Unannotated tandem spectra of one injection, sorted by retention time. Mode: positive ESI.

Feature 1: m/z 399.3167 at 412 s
tall | 399.3115
short | 151.9896 397.3347 241.8340 171.0104 145.9515 121.0951 323.1772 377.0092 189.0129 196.9854 283.2583 254.9308 137.0219 301.1626 373.1720 115.9656

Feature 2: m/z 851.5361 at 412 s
tall | 851.5338
medium | 805.5433
short | 307.2339 290.2572 791.4329 848.6325 87.0427 543.2936 791.0121 836.9915 848.2946 361.1122 743.9569 747.4894 469.3122 613.3984 649.0555 806.5300 527.2684 815.9087 349.1489 848.5698

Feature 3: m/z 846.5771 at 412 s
tall | 259.1121 430.7115 145.0859 132.9009 806.5444 654.9566 221.1415 714.8837 501.2581 652.5897 268.8177 464.7946 284.8140 487.1663 386.6910 532.3331 653.7673 805.4920 217.1819

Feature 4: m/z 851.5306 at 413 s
tall | 851.5289
medium | 805.5312 847.5897
short | 581.4232 415.0133 511.8723 848.5660 508.9944 145.0783 443.2047 357.1147 278.1489 506.3715 594.8828 402.2182 493.2248 682.6249 331.1835 718.3814 807.5338 802.4550 462.6565

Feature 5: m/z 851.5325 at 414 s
tall | 851.5353
medium | 847.5722 805.5136
short | 87.0455 726.5862 162.9115 824.9716 459.0529 502.0124 759.5236 367.7014 295.1483 227.2026 485.2372 700.6855 238.1576 355.7487 419.0153 701.5038 748.5136 768.8946 529.3751

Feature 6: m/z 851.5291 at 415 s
tall | 851.5320
medium | 847.6005
short | 805.5349 115.0780 177.0070 117.0927 203.1255 612.4263 243.1414 257.9634 227.1438 137.0719 224.7961 377.7732 527.1442 849.4617 242.2707 849.4045 197.1289 554.6686 712.7801 305.2605

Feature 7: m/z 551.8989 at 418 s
tall | 117.0897 291.2074
medium | 241.2895 186.1224 244.1647 551.8920 244.2473 271.1457 433.2417 249.1896 302.7186 371.2425 118.0920 299.0510 549.3590 264.1288 349.2607 213.2648 549.9756

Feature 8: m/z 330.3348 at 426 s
tall | 330.3393
medium | 314.0834
short | 207.1195 171.0618 200.8586 217.1650 240.2683 113.0959 215.0702 88.0750 106.0868 214.8727 273.8826 287.0595 312.3336

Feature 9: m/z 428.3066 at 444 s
tall | 428.3076 305.1151 209.1265 267.0288 412.3026

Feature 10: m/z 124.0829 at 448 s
tall | 124.0864
short | 96.5146

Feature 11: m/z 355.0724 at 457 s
tall | 331.3035
medium | 117.0728 149.1059 313.2906 332.2711 111.1156 107.0501
short | 333.2916 262.8285 163.1116 187.1018 303.0054 313.3268 353.2919 285.0140 334.3075 115.9649 314.2861 332.3143 147.0840 278.9690

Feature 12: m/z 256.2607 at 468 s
tall | 256.2646
medium | 81.0684
short | 123.1157 163.1489 209.0454 217.8640 238.2318 239.1452 158.1541 111.1133 208.7777

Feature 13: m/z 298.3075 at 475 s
tall | 298.3112 256.2665
medium | 279.2361
short | 257.2670 260.2779 253.2147 211.2056 83.0857 187.1406

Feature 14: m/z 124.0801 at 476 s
tall | 79.0542 84.0525

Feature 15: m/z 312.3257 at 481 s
tall | 312.3295
short | 270.3001 98.0917 237.1711 156.1450 199.0599 310.3095 85.1021 209.1915 310.1269 167.0345 88.0736

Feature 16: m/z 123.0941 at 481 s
tall | 113.9648 123.0963

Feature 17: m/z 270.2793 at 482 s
tall | 270.2818
short | 158.0033 211.1542 211.2164 230.2380 173.0576 249.9759 83.0843

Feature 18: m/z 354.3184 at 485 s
tall | 331.3022 354.3202 332.3021
medium | 313.2969 129.0742 117.0715 107.0512 131.0857
short | 349.3080 293.2584 185.1392 294.9561 296.2839 313.0942 349.2760 113.9599 132.0938 101.0403 233.1952 333.3113 336.2407 97.0494

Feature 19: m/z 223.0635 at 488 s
tall | 223.0609 209.0164 210.0150
medium | 207.0334 190.9937 155.9783 214.9812 194.9950 205.1848 155.9586 182.9630

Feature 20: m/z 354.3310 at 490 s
tall | 331.3027
medium | 349.3182 113.0758 332.3035 147.0853 75.0269 350.3112 313.2943
short | 315.2719 128.1549 135.0832 81.0728 139.1490 99.0616 314.2919 131.9705 79.0202 333.2933 310.3216 77.0053 103.0570 113.0253

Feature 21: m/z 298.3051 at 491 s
tall | 296.3065 85.0987 139.9287 283.0333 192.1429 282.0184 257.2732 179.1447 205.8799 206.9143 256.2534 175.1082 257.1792 161.0968

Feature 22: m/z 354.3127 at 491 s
tall | 331.3002 332.3051
medium | 77.0052 147.0867 313.2953 117.0706 311.3359
short | 303.2764 349.3115 252.1754 101.0433 134.9738 241.0984 282.2078 204.8877 332.2714 113.9652 131.0814 129.0712 99.0616 127.0688 296.2911

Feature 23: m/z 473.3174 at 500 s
tall | 361.1883 471.3287 249.0678 473.3127 417.2517 305.1291 362.1942
medium | 250.0703 306.1269 249.1236
short | 303.1210 433.3002 103.1275 402.2581 286.2009 419.2581 351.3315 173.0305 417.1279 418.2522 397.2532 425.2861

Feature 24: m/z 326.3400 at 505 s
tall | 324.3264 284.2967 310.2929 181.9188 109.1007
medium | 267.1673 310.3152 200.0201 264.9856 283.1547 245.1873 268.1757

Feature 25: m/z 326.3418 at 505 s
tall | 326.3454
medium | 285.2824 284.2940
short | 285.8221 310.3322 306.3376 109.1020 256.8119 293.2231 306.9464 101.0588 324.1606 135.1163 161.1342 206.8789 313.1976

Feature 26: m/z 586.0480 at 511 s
tall | 586.0458 558.0159
medium | 175.1308
short | 475.9845 393.9737 556.1620 435.9687 87.0427 584.4364 371.9455 522.0383 131.9542 315.9809 209.0318 203.0938 246.9163 125.9920 357.9485 496.0090 331.9623 583.3273 225.9246

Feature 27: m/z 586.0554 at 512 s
tall | 586.0487 558.0170
medium | 393.9758 226.9156 583.4045
short | 177.1201 413.9833 284.8359 81.0324 455.9870 161.0234 117.0919 159.9742 270.9174 157.1206 252.9312 299.3043 371.9626 476.0014 332.9447 309.9545 476.9983

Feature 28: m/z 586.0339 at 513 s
tall | 558.0128 559.0192
medium | 475.9981 476.9796 285.9477 270.9253 557.9258 89.0587 149.9447 241.8854 453.3487 475.8945 582.3862 221.9345 249.9879 582.8557 99.0565 190.9753 251.9424 264.1874 388.9111
short | 138.0572

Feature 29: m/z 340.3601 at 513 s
tall | 340.3562 338.3413
medium | 321.3199
short | 303.3084 143.0191 95.0828 262.2551 270.3169 322.3138 167.1763 191.1841 99.9241 206.1870 131.0487 86.0604 338.2811 189.1247 163.0685 254.2488 227.2220 84.0873 100.0793

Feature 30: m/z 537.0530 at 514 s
tall | 282.2760 299.3088
medium | 283.2819 117.0888 355.0706 233.1715 225.0426 226.0442 283.2441 300.3154 143.1135 281.0960 297.0802 335.0797
short | 371.0975 299.1860 175.1250 479.3737 189.9135 87.0430 101.1040 105.0348

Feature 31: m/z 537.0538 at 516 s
tall | 282.2783
medium | 373.0969 87.0428 101.0969 243.0266 283.2763
short | 300.3328 313.1969 281.2976 175.0645 255.1549 401.4204 489.3178 302.7159 426.3144 223.0604 227.0289 283.0241 371.0723 535.3071 117.0892 311.2587

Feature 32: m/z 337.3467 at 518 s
tall | 337.3493 135.1200
medium | 100.0733 303.2982 318.2018 114.0974 166.1646 121.1008 226.2236 109.1025 172.8999 97.1026 171.0943 220.1230 255.1742 163.1350 185.1324 321.3208 142.1179 319.2821 261.2562 128.1121

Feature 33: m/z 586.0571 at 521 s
tall | 558.0151 559.0161 329.9650
medium | 287.9459 240.8862 274.9338 91.0605 395.8122 125.9912 307.9620 289.9262 116.0751 496.0040 269.9347 494.0036 555.1333 582.8858 245.9414 305.9711 231.1612 360.8073 584.3429

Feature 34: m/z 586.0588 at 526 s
tall | 558.0174
medium | 559.0182 411.9844 476.0015 393.9685 245.9419 244.9260 582.4928 182.9700
short | 210.9206 329.9527 457.0005 186.9738 187.9706 565.3854 183.9166 206.9668 133.1011 144.0010 222.9763 267.9413 268.9215

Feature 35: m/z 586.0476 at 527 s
tall | 586.0446 558.0103
medium | 475.9855 582.8520 331.9553
short | 455.9926 559.0071 269.9378 254.9295 557.9207 208.9628 538.5745 253.1499 125.9933 289.9708 162.9030 447.3466 252.9342 388.7432 467.3116 263.0810 371.9596

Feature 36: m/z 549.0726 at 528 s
tall | 175.1335 117.0890
medium | 108.0866 291.2218 157.1238 99.0788
short | 87.0450 262.8412 219.1693 137.1081 101.0963 483.3558 212.1568 123.0413 200.1181 177.1154 203.1305 309.1995 299.0173 289.1878 396.3759 250.2430

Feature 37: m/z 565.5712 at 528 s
tall | 282.2804 310.3100 565.5685
medium | 283.2816 562.3213 281.2942 327.3405
short | 311.3083 299.3085 562.3579 137.1093 81.0317 309.3232 352.7249 310.7802 284.2961 563.3265 144.0672 146.1131 231.0575 115.0762 203.1264

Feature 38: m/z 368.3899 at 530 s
tall | 366.3364 243.9331 268.9810 91.0564 166.1570 230.0111 204.0982 361.1115 84.0430 183.1833 285.0095 303.0245 125.0654 200.2015 139.1144 366.3688 355.0548 340.2314

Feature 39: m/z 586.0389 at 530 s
tall | 586.0469 558.0215
medium | 476.0017 87.0467 582.8586 583.3597
short | 291.2126 244.9226 559.0161 455.9812 251.0665 349.9590 546.5983 582.3495 267.9512 269.9443 485.3206 227.9687 117.0937 329.9516 121.1035 123.9973

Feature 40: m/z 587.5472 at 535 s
tall | 587.5499 586.0450 558.0152
short | 455.9984 290.9386 244.9261 413.9792 175.1350 427.9749 245.9337 243.9374 475.9926 285.9520 183.9523 585.8094 476.6513 559.0306 87.0514 168.0028 567.4332 433.1977 438.3021

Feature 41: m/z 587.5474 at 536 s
tall | 587.5487 586.0462
medium | 558.0176
short | 245.9373 475.9965 559.0222 170.9754 585.3867 185.1051 246.9171 263.9466 293.2116 455.9854 184.9497 363.0668 414.9632 585.4885 413.9761 135.8228 156.0826 261.7079 329.9500

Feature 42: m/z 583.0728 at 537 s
tall | 558.0222 175.1308 413.9754 115.0771 563.5650 117.0891 282.2784
medium | 429.2748 535.5239 284.8188 186.1147 215.1396 248.1751 282.2527 157.1100 299.3075 374.0484 581.1481 87.0396 280.2570 297.3028 390.2756

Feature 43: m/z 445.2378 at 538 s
tall | 445.2396 443.3323
medium | 399.2372 246.8399 143.0154
short | 75.0429 151.0453 442.9883 400.2420 135.1149 167.0529 443.2656 206.1372 442.3292 399.2021 427.3595 179.1071 192.0928 424.4096 203.1056 291.2023 442.2837

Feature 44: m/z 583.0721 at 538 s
tall | 558.0148 186.1241 117.0889
medium | 87.0447 282.2830 535.5253 475.9964 215.1492 413.9728 243.9439 308.2884 280.2650 494.0074 101.0616 329.1908 579.5380 151.1527 225.8934 331.2083 580.5505 151.1097 360.7521

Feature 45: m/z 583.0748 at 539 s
tall | 558.0118 117.0908 282.2799 175.1326 228.8157 233.1723
medium | 97.0671 580.3554 254.9268 579.5505 525.8552 245.9355 115.0737 374.9745 280.2520 535.5115 216.1492 325.2908 349.9842 186.1269 273.1813 274.1940

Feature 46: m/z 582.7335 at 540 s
tall | 558.0156 579.5424 117.0909 175.1321 273.1895 563.5579
medium | 215.1406 282.2808 324.2834 310.3053 244.1684 99.0807 302.7086 245.9378 371.2169 280.2634 244.1100 302.2241 179.8664 274.9323 440.0020 504.0426

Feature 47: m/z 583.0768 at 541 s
tall | 558.0114 186.1248 81.0309 579.5506 563.5471 232.9209 581.5615 99.0821 393.9657 580.5610 117.0919
medium | 324.2911 475.9972 244.1624 310.3096 351.7263 307.3256 546.3610 282.3016 157.1061 323.3073 351.9684

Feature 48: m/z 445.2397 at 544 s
tall | 445.2382
medium | 443.3333 265.0224 399.2386 223.0654
short | 263.2019 442.6513 400.2450 353.2170 135.0937 359.0136 123.1180 272.1939 202.9630 231.1576 225.0383 276.2786 347.1662 403.7769 313.9049 170.0542 205.1848

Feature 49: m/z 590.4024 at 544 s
tall | 587.5500 588.5504
medium | 310.3166
short | 175.1319 588.4073 587.3371 215.1483 186.1199

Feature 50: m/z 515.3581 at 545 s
tall | 515.3581
medium | 513.5217 256.2599
short | 385.2410 177.0580 127.0709 286.8761 169.9209 512.3757 133.0904 292.8289 326.9746 328.2055 508.9848 287.1564 208.9121 423.1708 327.1765 512.4250 513.3501 261.9492 302.8200

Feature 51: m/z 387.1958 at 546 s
tall | 387.1993
medium | 385.2550
short | 97.0673 340.3598 250.1485 211.1961 382.8217 319.0757 329.0675 190.9035 299.0597 122.1073 121.1021 86.0213 309.8312 215.9628 385.6752

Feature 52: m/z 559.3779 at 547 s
tall | 559.3826
medium | 282.2811 87.0438 291.8250 517.3531 254.9972 342.7742 516.3209 117.0964 177.1020 88.0450
short | 175.1276 310.2754 225.0618 126.9852 299.1561 557.3921 224.9218 515.3362 243.2853 375.0153 322.2149

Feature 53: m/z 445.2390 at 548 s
tall | 445.2444 443.3350
medium | 399.2464
short | 379.0683 143.0152 147.1195 149.0257 201.1256 138.0582 400.2326 137.0918 270.1154 385.3466 161.1315 304.0961 199.0706 141.1615 223.0493 266.9925 359.0291 387.1988 191.1077

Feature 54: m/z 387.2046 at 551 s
tall | 387.2000
medium | 385.2805 159.0506
short | 385.3437 125.0633 186.9781 371.2200 233.1524 383.8137 283.1474 359.1559 356.1749 208.1371 230.8775 180.1828 118.0270 225.0383 385.4179 340.3586 345.1920 339.2376 339.3409

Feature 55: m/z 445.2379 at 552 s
tall | 445.2399
medium | 443.3324 443.2972 149.0234
short | 399.2407 134.0855 379.1700 386.1136 166.9937 380.7756 219.1118 343.0097 400.2370 178.1208 239.0852 167.0530 364.2530 333.1645

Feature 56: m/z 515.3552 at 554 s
tall | 515.3553
medium | 513.3820
short | 317.3021 172.0125 141.1744 512.3766 513.5021 87.0433 168.0695 185.9457 307.1110 181.9465 237.2533 512.5041 304.1164 389.2863 239.1424 361.3284 94.0406 513.2393 512.0944 512.4657

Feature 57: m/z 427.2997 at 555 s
tall | 427.3018
medium | 425.3596 159.1519
short | 383.0761 425.4052 189.1547 203.1309 117.0915 425.2057 425.2535 111.1103 213.0521 166.0572 243.2879 337.3336 250.0729 165.0856 205.1123 360.9896 425.4473

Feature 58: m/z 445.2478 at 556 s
tall | 443.3321 399.2430
medium | 188.1415 149.0638 107.9655 441.6511 300.2803 443.2612 191.1797 419.8082 442.3109 295.1558 283.1592 304.0324 243.0850 437.8942
short | 133.1077 299.1677 400.2231 149.0207 417.2423

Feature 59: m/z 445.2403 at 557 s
tall | 445.2403 443.3302
medium | 405.3389
short | 443.2913 160.9917 389.2577 109.0353 341.1918 360.0196 225.0432 335.8059 371.2397 399.2558 402.3784

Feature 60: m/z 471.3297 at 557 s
tall | 471.3281
medium | 268.2887 174.0125 467.3770
short | 393.7290 311.1675 311.2725 190.9005 265.1909 469.3531 138.9083 468.2276

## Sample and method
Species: Homo sapiens
MS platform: maXis
Study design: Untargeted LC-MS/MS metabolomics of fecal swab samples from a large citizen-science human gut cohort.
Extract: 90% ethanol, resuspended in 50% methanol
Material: feces
Project: AmericanGut3K dataset
